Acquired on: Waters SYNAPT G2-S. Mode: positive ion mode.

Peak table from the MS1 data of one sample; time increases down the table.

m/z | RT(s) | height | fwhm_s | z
236.149 | 459 | 4.6e2 | 17 | -
340.063 | 460 | 2.7e3 | 6 | 1
295.129 | 460 | 1.6e3 | 8 | -
336.165 | 460 | 9.7e2 | 11 | -
204.087 | 460 | 7.0e2 | 23 | -
812.435 | 460 | 6.7e2 | 10 | -
166.097 | 460 | 6.2e2 | 13 | -
192.032 | 460 | 6.1e2 | 13 | -
114.066 | 460 | 6.0e2 | 15 | -
314.160 | 460 | 5.4e2 | 13 | -
157.105 | 460 | 5.4e2 | 10 | -
356.182 | 461 | 1.7e3 | 12 | 1
833.240 | 461 | 1.3e3 | 26 | -
247.129 | 461 | 1.0e3 | 13 | -
259.140 | 461 | 9.4e2 | 12 | -
585.287 | 461 | 9.3e2 | 16 | -
370.074 | 461 | 9.0e2 | 6 | -
284.331 | 461 | 8.5e2 | 35 | -
118.086 | 461 | 7.7e2 | 15 | -
253.117 | 461 | 5.3e2 | 17 | -
241.031 | 461 | 4.8e2 | 20 | -
241.118 | 461 | 4.6e2 | 14 | -
313.052 | 462 | 1.8e3 | 8 | -
812.440 | 462 | 1.8e3 | 5 | 1
168.066 | 462 | 1.7e3 | 6 | -
101.060 | 462 | 1.6e3 | 8 | -
761.218 | 462 | 9.6e2 | 34 | -
233.114 | 462 | 7.0e2 | 27 | -
687.200 | 462 | 6.7e2 | 36 | 1
430.175 | 462 | 5.3e2 | 5 | -
164.037 | 462 | 4.9e2 | 8 | -
314.172 | 463 | 6.3e2 | 9 | -
217.129 | 463 | 5.3e2 | 13 | -
262.103 | 464 | 1.4e3 | 5 | -
260.149 | 464 | 1.2e3 | 6 | -
486.502 | 464 | 1.0e3 | 34 | -
227.091 | 464 | 8.4e2 | 7 | -
174.040 | 464 | 7.9e2 | 11 | -
251.102 | 464 | 6.6e2 | 18 | -
686.207 | 464 | 5.9e2 | 9 | -
286.054 | 464 | 5.0e2 | 7 | -
362.217 | 465 | 1.7e3 | 6 | -
360.202 | 465 | 1.4e3 | 11 | -
170.081 | 465 | 1.3e3 | 22 | -
327.096 | 465 | 1.2e3 | 8 | -
384.187 | 465 | 1.0e3 | 9 | -
269.149 | 465 | 1.0e3 | 7 | -
362.369 | 465 | 8.2e2 | 35 | -
461.106 | 465 | 6.8e2 | 5 | -
311.123 | 466 | 2.6e3 | 7 | 1
301.140 | 466 | 1.4e3 | 5 | -
184.097 | 466 | 1.3e3 | 7 | -
316.052 | 466 | 1.2e3 | 9 | -
244.129 | 466 | 9.6e2 | 10 | -
322.149 | 466 | 8.1e2 | 8 | -
246.110 | 466 | 6.0e2 | 25 | -
272.129 | 466 | 5.5e2 | 6 | -
350.170 | 466 | 5.0e2 | 18 | -
255.100 | 466 | 4.7e2 | 13 | -
224.102 | 467 | 9.7e2 | 9 | -
211.058 | 467 | 6.9e2 | 5 | -
216.101 | 467 | 6.4e2 | 6 | -
517.096 | 467 | 6.3e2 | 13 | -
339.095 | 467 | 5.3e2 | 5 | -
323.123 | 467 | 5.0e2 | 17 | -
212.092 | 468 | 8.6e2 | 21 | -
306.154 | 468 | 6.9e2 | 20 | -
242.065 | 468 | 6.6e2 | 7 | -
497.169 | 468 | 5.6e2 | 7 | -
338.172 | 468 | 5.1e2 | 12 | -
190.107 | 470 | 1.7e3 | 10 | -
362.149 | 470 | 5.9e2 | 5 | -
237.036 | 471 | 1.1e3 | 7 | -
275.124 | 471 | 6.4e2 | 7 | -
315.155 | 471 | 6.0e2 | 7 | -
525.113 | 471 | 5.7e2 | 5 | -
177.123 | 471 | 5.2e2 | 28 | -
233.150 | 471 | 5.1e2 | 18 | -
258.145 | 471 | 5.1e2 | 21 | -
243.134 | 471 | 5.1e2 | 10 | -
162.022 | 472 | 2.3e3 | 9 | -
366.063 | 472 | 1.1e3 | 17 | -
303.162 | 472 | 7.7e2 | 9 | -
215.139 | 472 | 7.6e2 | 7 | -
357.071 | 472 | 6.1e2 | 17 | -
317.097 | 472 | 6.1e2 | 10 | -
164.038 | 472 | 6.1e2 | 10 | -
153.998 | 472 | 6.0e2 | 7 | -
222.097 | 472 | 5.9e2 | 20 | -
333.173 | 472 | 5.6e2 | 5 | -
305.023 | 472 | 5.0e2 | 6 | -
381.118 | 472 | 4.9e2 | 8 | -
297.107 | 473 | 1.2e3 | 6 | -
204.123 | 473 | 9.5e2 | 7 | -
461.105 | 473 | 6.4e2 | 5 | -
835.233 | 473 | 5.7e2 | 8 | -
424.181 | 473 | 5.5e2 | 22 | -
257.084 | 473 | 5.2e2 | 14 | -
262.048 | 473 | 5.1e2 | 6 | -
370.061 | 473 | 4.9e2 | 9 | -
